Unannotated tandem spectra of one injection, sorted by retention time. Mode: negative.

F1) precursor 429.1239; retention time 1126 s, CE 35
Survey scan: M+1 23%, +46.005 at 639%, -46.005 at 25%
mass | I
--- | ---
412.1945 | 3
411.2451 | 19
398.8797 | 2
385.1146 | 20
383.1620 | 77
354.9050 | 4
344.3088 | 3
342.3338 | 3
341.1997 | 47
339.2082 | 100
313.3121 | 7
306.1012 | 4
283.1114 | 3
261.2882 | 7
235.0051 | 1
210.7682 | 4

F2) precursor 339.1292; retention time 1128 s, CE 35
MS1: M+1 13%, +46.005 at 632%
mass | I
--- | ---
293.1148 | 3
233.0620 | 2
207.0750 | 100
160.9975 | 9
159.0231 | 1
148.9177 | 1
112.9570 | 1
100.9553 | 1

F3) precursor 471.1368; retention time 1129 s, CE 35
mass | I
--- | ---
424.9622 | 83
408.8079 | 1
387.0323 | 33
385.1531 | 3
342.3088 | 16
341.2013 | 100

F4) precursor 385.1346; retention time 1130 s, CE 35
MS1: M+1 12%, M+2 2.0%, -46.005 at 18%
mass | I
--- | ---
339.1935 | 100

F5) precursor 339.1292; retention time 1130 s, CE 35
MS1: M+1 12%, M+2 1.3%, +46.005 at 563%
mass | I
--- | ---
293.1953 | 2
233.0503 | 1
207.1137 | 100
160.9395 | 7
125.0546 | 1
112.9731 | 2
100.9713 | 1

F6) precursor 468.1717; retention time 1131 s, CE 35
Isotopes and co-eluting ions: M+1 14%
mass | I
--- | ---
450.1217 | 6
439.9066 | 4
432.3003 | 2
425.4706 | 4
424.0555 | 5
422.1002 | 26
381.2059 | 5
379.7831 | 7
378.4175 | 1
340.0596 | 3
339.1820 | 100
336.9684 | 2
335.0617 | 4
286.9874 | 11
179.1011 | 12

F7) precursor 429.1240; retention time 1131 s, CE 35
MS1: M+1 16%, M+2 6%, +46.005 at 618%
mass | I
--- | ---
411.9552 | 3
411.1410 | 10
383.1604 | 100
347.1043 | 6
341.1970 | 74
339.3000 | 44
297.2656 | 8
283.2631 | 1
272.9742 | 1
269.1654 | 2
237.2346 | 5
215.1703 | 3
199.0648 | 1

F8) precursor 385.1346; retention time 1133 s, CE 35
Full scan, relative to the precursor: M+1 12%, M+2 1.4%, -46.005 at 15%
mass | I
--- | ---
339.1726 | 100

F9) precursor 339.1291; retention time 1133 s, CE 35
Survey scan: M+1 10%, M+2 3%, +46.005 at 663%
mass | I
--- | ---
293.1797 | 2
232.9692 | 2
207.0566 | 100
160.9962 | 8
113.0287 | 1
100.9787 | 2

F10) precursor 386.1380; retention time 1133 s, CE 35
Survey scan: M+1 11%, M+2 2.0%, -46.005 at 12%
mass | I
--- | ---
340.1590 | 100
339.1719 | 10
297.9579 | 3

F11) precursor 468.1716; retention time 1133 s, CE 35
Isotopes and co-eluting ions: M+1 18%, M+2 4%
mass | I
--- | ---
452.0205 | 2
450.2020 | 8
421.9264 | 6
382.3840 | 3
379.8684 | 6
351.1434 | 3
339.3043 | 100
333.6924 | 5
311.0180 | 7
281.2989 | 7
249.7718 | 2

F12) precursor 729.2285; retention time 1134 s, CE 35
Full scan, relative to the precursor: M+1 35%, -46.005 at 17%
mass | I
--- | ---
683.1309 | 22
657.5668 | 50
588.7426 | 86
583.1000 | 24
519.1603 | 100

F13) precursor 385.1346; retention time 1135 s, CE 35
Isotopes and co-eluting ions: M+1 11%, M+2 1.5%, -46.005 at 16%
mass | I
--- | ---
339.1905 | 100

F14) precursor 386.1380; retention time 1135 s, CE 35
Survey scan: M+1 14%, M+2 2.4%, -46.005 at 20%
mass | I
--- | ---
340.2505 | 100
339.3486 | 10
298.0948 | 2

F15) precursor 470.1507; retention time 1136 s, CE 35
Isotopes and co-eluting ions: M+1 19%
mass | I
--- | ---
452.5146 | 1
447.9984 | 4
427.2966 | 1
426.0570 | 1
423.8188 | 6
386.4312 | 3
385.8087 | 2
383.1071 | 1
341.1468 | 100
340.0703 | 1
308.0865 | 1
280.9808 | 1
254.1332 | 1
225.1899 | 2
179.1239 | 3

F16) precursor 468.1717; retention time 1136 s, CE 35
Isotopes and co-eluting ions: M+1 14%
mass | I
--- | ---
450.0981 | 8
421.0641 | 12
396.2520 | 4
394.0798 | 17
384.1374 | 6
371.1277 | 6
364.2287 | 6
355.1662 | 6
339.1504 | 100
337.1970 | 7
322.0322 | 10
287.2213 | 8
282.1339 | 5
247.0685 | 3
169.8170 | 6

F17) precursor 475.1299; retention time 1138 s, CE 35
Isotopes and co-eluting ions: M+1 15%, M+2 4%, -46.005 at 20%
mass | I
--- | ---
457.7364 | 55
456.8212 | 29
455.0735 | 40
431.2629 | 100
429.1297 | 54
397.1822 | 61
383.3323 | 57
367.9807 | 14
345.0536 | 100
342.8338 | 15
342.0389 | 33
341.1471 | 15
323.3545 | 10
294.3003 | 9
205.0449 | 8

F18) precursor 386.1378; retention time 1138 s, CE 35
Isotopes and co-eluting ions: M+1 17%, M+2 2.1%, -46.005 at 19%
mass | I
--- | ---
340.2755 | 100
339.3989 | 11
298.1451 | 2

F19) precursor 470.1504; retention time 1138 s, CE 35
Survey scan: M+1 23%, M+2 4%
mass | I
--- | ---
452.3210 | 4
394.0639 | 1
386.3409 | 2
385.6855 | 5
350.1852 | 1
341.1183 | 100
339.2753 | 3
321.1758 | 2
307.9428 | 1
289.0451 | 2
253.1549 | 1

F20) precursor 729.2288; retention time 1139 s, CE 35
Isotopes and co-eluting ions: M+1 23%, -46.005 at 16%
mass | I
--- | ---
668.8171 | 60
631.1553 | 30
596.0529 | 56
557.3305 | 90
475.5632 | 100

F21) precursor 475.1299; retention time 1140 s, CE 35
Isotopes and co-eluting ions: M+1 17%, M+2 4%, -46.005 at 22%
mass | I
--- | ---
457.2977 | 25
455.2807 | 16
441.1222 | 13
438.9395 | 7
429.2082 | 55
403.1527 | 29
385.0413 | 100
382.9536 | 45
381.1634 | 10
361.0781 | 7
345.0757 | 11
336.9542 | 6
329.0788 | 15
308.9945 | 6
271.2324 | 5
191.1518 | 4
133.0226 | 13

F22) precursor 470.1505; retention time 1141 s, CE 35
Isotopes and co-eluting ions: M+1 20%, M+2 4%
mass | I
--- | ---
423.9554 | 5
385.8238 | 1
341.2261 | 100
339.4085 | 1

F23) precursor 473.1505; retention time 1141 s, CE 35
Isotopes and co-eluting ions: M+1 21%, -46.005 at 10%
mass | I
--- | ---
455.4672 | 18
453.3610 | 8
441.1316 | 6
430.9103 | 5
429.2791 | 9
427.0275 | 100
426.4016 | 25
388.8195 | 29
387.3214 | 13
383.3164 | 10
381.1532 | 10
376.9483 | 6
343.1631 | 29
342.1761 | 37
341.1794 | 20
339.1359 | 9
283.3113 | 9
263.0790 | 6

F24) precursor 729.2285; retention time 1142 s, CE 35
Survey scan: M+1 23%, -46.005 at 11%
mass | I
--- | ---
683.1970 | 8
665.2167 | 38
639.0498 | 100
595.1998 | 20
387.1841 | 55

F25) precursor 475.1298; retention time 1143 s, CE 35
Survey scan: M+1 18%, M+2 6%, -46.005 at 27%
mass | I
--- | ---
457.3456 | 100
428.9791 | 95
385.3563 | 43
383.1978 | 38
382.2576 | 16
345.7348 | 7
340.9278 | 58
337.2205 | 7
294.0942 | 29
270.3305 | 46
132.8758 | 13

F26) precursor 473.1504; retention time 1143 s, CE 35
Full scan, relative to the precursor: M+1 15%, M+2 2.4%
mass | I
--- | ---
457.3020 | 6
455.0706 | 34
453.1195 | 25
441.2206 | 13
427.1328 | 100
426.4676 | 4
398.4134 | 11
391.2082 | 6
389.1783 | 25
387.2109 | 24
384.6765 | 5
383.2395 | 8
352.2093 | 5
343.2997 | 20
323.2731 | 6
281.2832 | 15
265.2523 | 11
257.2144 | 3

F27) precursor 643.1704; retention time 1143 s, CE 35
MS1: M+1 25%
mass | I
--- | ---
625.2141 | 100
581.2614 | 1
539.1987 | 21
497.1678 | 11
479.2006 | 31
467.2243 | 1
437.3419 | 1
409.1004 | 1
321.0675 | 9
303.0897 | 13
300.0509 | 2
217.2094 | 2

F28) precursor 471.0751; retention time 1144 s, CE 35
mass | I
--- | ---
453.1560 | 1
425.0925 | 63
387.1270 | 29
342.1884 | 12
341.1276 | 100
339.0568 | 3
324.3995 | 1
307.9095 | 2
179.0708 | 1

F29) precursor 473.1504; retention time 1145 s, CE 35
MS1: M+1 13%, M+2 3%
mass | I
--- | ---
455.3935 | 17
453.3650 | 10
426.9849 | 100
425.1453 | 3
411.2795 | 3
389.0456 | 4
387.0012 | 19
383.0670 | 10
381.2339 | 5
343.2697 | 21
342.3864 | 21
341.2006 | 24
321.0400 | 6
292.1753 | 3
268.9792 | 3
268.0681 | 7
244.8959 | 3
132.9156 | 5

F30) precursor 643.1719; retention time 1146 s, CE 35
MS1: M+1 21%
mass | I
--- | ---
625.2484 | 100
622.8023 | 3
617.6696 | 1
553.3467 | 1
543.2433 | 1
539.2798 | 36
497.1508 | 6
479.2642 | 10
468.2158 | 2
437.2186 | 3
321.2961 | 2
303.0725 | 6
216.8467 | 1

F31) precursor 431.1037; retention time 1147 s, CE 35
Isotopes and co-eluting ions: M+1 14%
mass | I
--- | ---
411.0440 | 3
395.3429 | 1
391.0973 | 4
385.1522 | 7
384.2028 | 5
358.9875 | 1
344.8478 | 3
343.1557 | 2
342.1685 | 4
341.2231 | 100
333.1751 | 3
305.0982 | 2
269.1172 | 4
179.0496 | 4

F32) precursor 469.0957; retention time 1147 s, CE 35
mass | I
--- | ---
451.1079 | 22
444.3954 | 2
425.0788 | 2
422.9388 | 95
385.0431 | 79
383.3016 | 3
381.2526 | 4
363.0595 | 4
362.0699 | 4
340.4122 | 15
339.1658 | 100
322.2982 | 4
319.1278 | 3

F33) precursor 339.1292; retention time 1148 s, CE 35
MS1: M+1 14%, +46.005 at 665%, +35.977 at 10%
mass | I
--- | ---
295.1974 | 3
253.3036 | 1
233.0317 | 2
209.0121 | 9
208.1107 | 21
207.0425 | 24
192.9166 | 2
179.0348 | 100
162.0605 | 2
160.8418 | 19
148.8770 | 5
143.0128 | 19
130.8969 | 6
124.9835 | 2
118.8991 | 20
115.0535 | 2
112.9683 | 17
100.9525 | 6

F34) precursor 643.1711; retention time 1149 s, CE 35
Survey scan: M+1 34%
mass | I
--- | ---
625.2003 | 100
598.8433 | 3
597.1584 | 1
539.2946 | 31
509.1568 | 1
497.2397 | 10
479.2467 | 20
437.4187 | 3
419.0780 | 1
321.1264 | 2
303.2910 | 5
302.6688 | 4
217.1118 | 1

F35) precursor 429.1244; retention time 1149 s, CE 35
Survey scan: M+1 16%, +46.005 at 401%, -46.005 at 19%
mass | I
--- | ---
413.2006 | 4
410.9961 | 4
385.1390 | 14
366.6820 | 9
343.3962 | 3
342.1074 | 2
341.1909 | 100
340.0760 | 3
333.0631 | 8
285.1436 | 2
275.0662 | 1
273.0180 | 4
229.1015 | 1

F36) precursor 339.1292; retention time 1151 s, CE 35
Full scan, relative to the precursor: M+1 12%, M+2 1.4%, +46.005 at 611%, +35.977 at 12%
mass | I
--- | ---
323.1479 | 2
295.1006 | 2
294.0141 | 1
281.0735 | 3
209.1143 | 10
208.0556 | 23
207.0379 | 27
179.0182 | 100
172.9496 | 1
161.9507 | 2
160.8630 | 21
149.0438 | 3
142.9001 | 24
125.9990 | 1
125.0317 | 3
118.9506 | 17
113.0020 | 20
100.8607 | 10

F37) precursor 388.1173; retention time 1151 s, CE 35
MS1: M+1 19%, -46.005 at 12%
mass | I
--- | ---
342.1366 | 100

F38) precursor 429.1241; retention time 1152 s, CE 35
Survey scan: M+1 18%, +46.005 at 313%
mass | I
--- | ---
411.1960 | 9
385.6943 | 5
384.9893 | 3
383.1098 | 82
343.1179 | 1
341.1996 | 100
339.1496 | 96
336.8728 | 4
331.1865 | 2
327.9684 | 1
299.2165 | 1
297.2202 | 4
237.0837 | 5
207.7534 | 5
200.9267 | 4

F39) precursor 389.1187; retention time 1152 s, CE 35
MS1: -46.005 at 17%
mass | I
--- | ---
371.0505 | 3
343.2828 | 100
342.1813 | 7
341.2633 | 15
285.0876 | 2

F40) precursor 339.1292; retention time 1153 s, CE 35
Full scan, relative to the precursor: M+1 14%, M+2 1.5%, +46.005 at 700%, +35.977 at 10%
mass | I
--- | ---
293.1110 | 2
233.0142 | 2
207.0329 | 100
161.0327 | 7
158.9378 | 1
143.0459 | 1
130.9665 | 1
125.0090 | 2
112.9634 | 2
101.0013 | 2

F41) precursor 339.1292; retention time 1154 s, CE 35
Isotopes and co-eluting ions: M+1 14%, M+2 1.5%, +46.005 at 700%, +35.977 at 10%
mass | I
--- | ---
295.1935 | 4
294.2751 | 1
281.0074 | 2
279.2825 | 1
248.9326 | 2
209.1580 | 9
208.0588 | 33
207.0880 | 30
179.0450 | 100
162.1003 | 1
161.0294 | 24
149.0114 | 2
143.0078 | 18
130.9894 | 9
125.0361 | 2
118.9307 | 18
112.9912 | 17
100.9530 | 5

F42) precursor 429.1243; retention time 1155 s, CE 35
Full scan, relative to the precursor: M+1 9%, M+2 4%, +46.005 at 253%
mass | I
--- | ---
411.0110 | 12
393.3626 | 7
385.4684 | 12
384.0176 | 2
383.1361 | 100
368.9669 | 2
351.0203 | 1
343.8723 | 1
341.1212 | 62
339.1962 | 66
333.1373 | 5
297.1734 | 8
290.8691 | 2
267.9561 | 2
247.1261 | 3
237.1834 | 3

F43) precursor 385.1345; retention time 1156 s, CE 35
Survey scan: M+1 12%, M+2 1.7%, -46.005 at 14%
mass | I
--- | ---
339.2011 | 100

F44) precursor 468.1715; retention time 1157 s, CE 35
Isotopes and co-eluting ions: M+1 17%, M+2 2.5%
mass | I
--- | ---
423.7169 | 4
422.2598 | 5
406.0606 | 3
380.0312 | 4
376.7337 | 2
359.9749 | 6
339.2077 | 100
334.1555 | 7
322.1363 | 4
320.1819 | 5
247.1065 | 8
207.2317 | 2

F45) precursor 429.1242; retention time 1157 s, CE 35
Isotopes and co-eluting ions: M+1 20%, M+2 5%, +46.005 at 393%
mass | I
--- | ---
420.1700 | 3
411.1300 | 27
384.9447 | 1
383.2633 | 93
347.1314 | 3
341.2772 | 100
339.3321 | 90
314.2171 | 3
300.2814 | 2
299.1097 | 2
298.1020 | 2
268.0985 | 2
237.0880 | 3
191.1757 | 1

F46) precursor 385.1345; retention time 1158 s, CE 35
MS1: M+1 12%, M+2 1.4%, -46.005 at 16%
mass | I
--- | ---
339.2863 | 100

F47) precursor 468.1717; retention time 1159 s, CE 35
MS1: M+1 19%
mass | I
--- | ---
450.1533 | 4
437.9563 | 2
432.1423 | 5
424.3860 | 4
421.8781 | 27
409.0882 | 4
396.0522 | 5
394.4848 | 5
381.2729 | 9
376.0143 | 6
370.1689 | 3
367.1284 | 4
342.2085 | 3
339.2206 | 100
321.9485 | 12
302.0006 | 4
300.8583 | 6
171.1551 | 6

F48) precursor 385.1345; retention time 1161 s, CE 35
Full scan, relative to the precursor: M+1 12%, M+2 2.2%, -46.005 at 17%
mass | I
--- | ---
339.1790 | 100

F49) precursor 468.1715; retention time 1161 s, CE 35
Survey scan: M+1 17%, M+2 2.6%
mass | I
--- | ---
459.3481 | 14
436.3011 | 15
430.2173 | 3
424.1656 | 1
422.2663 | 8
394.9601 | 2
394.1457 | 12
384.2871 | 4
381.2893 | 9
377.2898 | 7
369.8883 | 4
339.2260 | 100
330.1764 | 5
321.8903 | 2
299.1458 | 4
286.9905 | 4
202.0174 | 13

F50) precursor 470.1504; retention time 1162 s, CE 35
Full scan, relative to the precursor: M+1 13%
mass | I
--- | ---
451.8615 | 1
424.0092 | 2
404.9021 | 2
386.0508 | 4
382.0019 | 3
341.2148 | 100
340.2789 | 9
339.2420 | 2
322.0452 | 1
308.2485 | 2
213.1016 | 1
179.0773 | 4

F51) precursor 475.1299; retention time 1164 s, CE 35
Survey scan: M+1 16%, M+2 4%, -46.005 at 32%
mass | I
--- | ---
457.3101 | 64
455.1365 | 18
445.3092 | 6
438.7129 | 11
429.1297 | 34
427.1606 | 17
397.1884 | 9
390.1505 | 7
383.3122 | 100
354.0878 | 11
343.2733 | 13
339.1691 | 37
329.2023 | 21
311.3342 | 21
265.1293 | 55
253.9965 | 18
166.8423 | 9
133.1757 | 18

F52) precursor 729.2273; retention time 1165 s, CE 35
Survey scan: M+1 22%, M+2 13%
mass | I
--- | ---
683.7037 | 36
664.4537 | 100
643.9926 | 17
598.1864 | 28
582.8354 | 38
432.2191 | 8
387.1265 | 30

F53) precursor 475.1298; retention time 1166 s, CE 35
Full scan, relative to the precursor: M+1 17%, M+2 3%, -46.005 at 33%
mass | I
--- | ---
458.2437 | 50
457.3100 | 87
456.1015 | 22
430.8524 | 66
429.0492 | 64
403.3175 | 54
385.1820 | 100
383.2842 | 96
343.3149 | 74
340.9737 | 11
312.8546 | 12

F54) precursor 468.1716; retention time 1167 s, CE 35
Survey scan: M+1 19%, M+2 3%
mass | I
--- | ---
452.9143 | 2
423.9681 | 9
423.0594 | 3
386.0328 | 10
384.1431 | 1
341.2407 | 100
339.0115 | 1
281.0812 | 2
179.0907 | 1

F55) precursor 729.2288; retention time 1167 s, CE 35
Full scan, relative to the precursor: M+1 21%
mass | I
--- | ---
620.9850 | 86
619.2095 | 41
607.1501 | 31
547.9570 | 100
387.3102 | 85
386.3679 | 78
225.0845 | 57

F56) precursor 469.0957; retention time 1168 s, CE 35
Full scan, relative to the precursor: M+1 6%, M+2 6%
mass | I
--- | ---
425.2369 | 8
422.8740 | 82
395.0750 | 11
385.0031 | 100
383.3954 | 11
341.2935 | 2
339.8899 | 3
339.2349 | 77
337.6993 | 1
307.2553 | 7
274.1760 | 1

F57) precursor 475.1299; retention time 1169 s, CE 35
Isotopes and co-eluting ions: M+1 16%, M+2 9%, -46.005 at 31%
mass | I
--- | ---
458.1583 | 30
457.2499 | 23
456.1250 | 72
440.1423 | 19
437.1021 | 14
429.1772 | 48
406.8504 | 6
394.8503 | 9
385.2900 | 89
384.2681 | 60
383.3326 | 100
313.3823 | 10
308.0473 | 13
132.9087 | 15

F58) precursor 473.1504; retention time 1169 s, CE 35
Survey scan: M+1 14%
mass | I
--- | ---
455.3470 | 29
453.1663 | 22
445.1117 | 3
438.2937 | 8
427.8238 | 2
427.0542 | 100
389.2303 | 4
386.8496 | 21
381.3133 | 2
375.1398 | 3
373.1100 | 3
344.2823 | 3
343.2863 | 15
342.1929 | 4
341.2990 | 10
311.1516 | 8
291.8497 | 5
214.8027 | 6

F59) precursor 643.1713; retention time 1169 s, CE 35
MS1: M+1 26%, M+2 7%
mass | I
--- | ---
625.2364 | 100
539.2047 | 44
497.2671 | 11
479.2095 | 27
437.2139 | 1
321.1471 | 11
303.0518 | 18

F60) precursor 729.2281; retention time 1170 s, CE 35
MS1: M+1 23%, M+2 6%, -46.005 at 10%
mass | I
--- | ---
657.1306 | 100
639.2035 | 57
582.1255 | 45
548.2463 | 33
297.2419 | 41
282.8100 | 59

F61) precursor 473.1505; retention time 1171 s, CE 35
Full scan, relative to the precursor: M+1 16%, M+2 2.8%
mass | I
--- | ---
455.1147 | 7
453.3329 | 3
441.4148 | 4
428.6940 | 14
427.1300 | 100
399.3330 | 2
389.2531 | 13
386.9953 | 9
383.2166 | 12
375.0960 | 2
343.0692 | 3
341.2588 | 17
339.2963 | 1
283.0493 | 4
205.0198 | 2

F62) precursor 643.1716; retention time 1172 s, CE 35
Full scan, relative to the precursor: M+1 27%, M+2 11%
mass | I
--- | ---
625.2118 | 100
539.2645 | 28
497.1284 | 11
479.2233 | 26
462.9753 | 2
437.2130 | 6
321.1043 | 6
303.0582 | 10

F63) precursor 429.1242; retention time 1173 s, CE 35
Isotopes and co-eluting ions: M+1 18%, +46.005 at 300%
mass | I
--- | ---
411.3602 | 2
394.8316 | 2
387.2694 | 4
385.1977 | 9
343.1255 | 2
342.1212 | 4
341.2596 | 100
340.1442 | 3
298.8115 | 2
268.9729 | 3
263.0775 | 1
257.0280 | 2
231.8949 | 1
211.0582 | 1
171.8736 | 1
139.1559 | 1

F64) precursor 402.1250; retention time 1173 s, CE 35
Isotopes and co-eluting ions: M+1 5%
mass | I
--- | ---
384.2372 | 14
357.7015 | 13
355.8960 | 83
339.8079 | 16
338.9902 | 100
313.8989 | 42
272.0165 | 97
265.0403 | 50
132.8602 | 19

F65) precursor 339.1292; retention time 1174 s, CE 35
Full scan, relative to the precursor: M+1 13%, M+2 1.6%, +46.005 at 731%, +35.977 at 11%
mass | I
--- | ---
297.2380 | 1
295.1129 | 3
281.0581 | 2
249.0244 | 3
209.1429 | 19
208.0712 | 40
207.1481 | 31
179.0163 | 100
162.1327 | 1
161.0273 | 28
149.0315 | 4
143.0255 | 19
130.9859 | 4
126.1533 | 2
125.1506 | 3
118.9148 | 16
113.0230 | 20
100.9599 | 6

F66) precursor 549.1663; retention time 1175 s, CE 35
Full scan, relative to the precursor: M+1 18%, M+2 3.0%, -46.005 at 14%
mass | I
--- | ---
504.2849 | 100
458.2886 | 1

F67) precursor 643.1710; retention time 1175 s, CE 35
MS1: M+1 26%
mass | I
--- | ---
625.1987 | 100
597.2687 | 1
547.0544 | 1
539.2408 | 35
497.1501 | 11
479.1450 | 20
321.0392 | 8
303.1874 | 11

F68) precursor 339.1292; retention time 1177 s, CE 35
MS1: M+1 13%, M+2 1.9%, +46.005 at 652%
mass | I
--- | ---
322.9890 | 2
281.0248 | 3
221.1622 | 2
209.1287 | 17
208.1072 | 39
207.0942 | 35
178.9458 | 100
162.0547 | 2
160.9858 | 19
159.0412 | 2
149.0374 | 5
142.9724 | 20
130.9524 | 9
124.9843 | 5
118.9506 | 16
113.0094 | 17
100.9839 | 9

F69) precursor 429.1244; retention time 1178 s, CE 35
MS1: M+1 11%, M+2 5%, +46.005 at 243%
mass | I
--- | ---
411.1736 | 13
385.1304 | 2
383.1883 | 100
366.8942 | 4
351.8716 | 2
347.1700 | 2
341.9813 | 4
341.2240 | 41
339.2139 | 74
296.8817 | 5
250.7873 | 4

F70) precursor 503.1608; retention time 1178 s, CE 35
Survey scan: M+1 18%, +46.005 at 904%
mass | I
--- | ---
485.1216 | 4
459.9615 | 11
457.2643 | 18
442.0805 | 4
417.0022 | 5
413.2223 | 2
373.3088 | 18
356.1437 | 4
341.2050 | 100
340.3950 | 2
323.1495 | 15
311.0190 | 5
280.9560 | 7
275.1581 | 4
220.9342 | 13
178.9733 | 71
160.8885 | 11
159.7972 | 3

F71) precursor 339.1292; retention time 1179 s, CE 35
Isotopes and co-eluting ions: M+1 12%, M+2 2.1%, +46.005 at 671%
mass | I
--- | ---
293.0405 | 2
233.1318 | 1
207.0460 | 100
160.9732 | 7
158.9930 | 1
112.9911 | 1
100.9788 | 1

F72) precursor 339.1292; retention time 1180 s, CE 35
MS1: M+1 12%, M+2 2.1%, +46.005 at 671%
mass | I
--- | ---
295.0596 | 1
280.8309 | 2
255.0612 | 1
220.0887 | 1
209.1227 | 16
208.0021 | 25
207.1338 | 18
179.0192 | 100
160.8304 | 24
148.9858 | 5
143.0389 | 18
130.9866 | 4
125.0195 | 3
118.9227 | 13
114.9134 | 1
112.9523 | 20
100.9938 | 8

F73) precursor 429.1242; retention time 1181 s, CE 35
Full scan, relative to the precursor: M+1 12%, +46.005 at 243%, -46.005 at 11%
mass | I
--- | ---
420.8197 | 5
411.2415 | 7
383.1541 | 100
365.1264 | 2
345.1667 | 5
341.2566 | 50
339.1606 | 69
337.1835 | 1
324.2375 | 8
306.1569 | 1
297.1629 | 2
179.0277 | 2
164.0933 | 1

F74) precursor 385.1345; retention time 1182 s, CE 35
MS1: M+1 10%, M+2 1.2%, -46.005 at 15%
mass | I
--- | ---
339.1376 | 100

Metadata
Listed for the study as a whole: Petroselinum crispum, blank sample
Acquired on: LTQ-FT (Thermo Fisher Scientific)
Sample: treatment: cultivation shelf grown, 34S labeled; cultivar: Paramount; organism: Petroselinum crispum; tissue: root
Project: LC-MS analysis of parsley
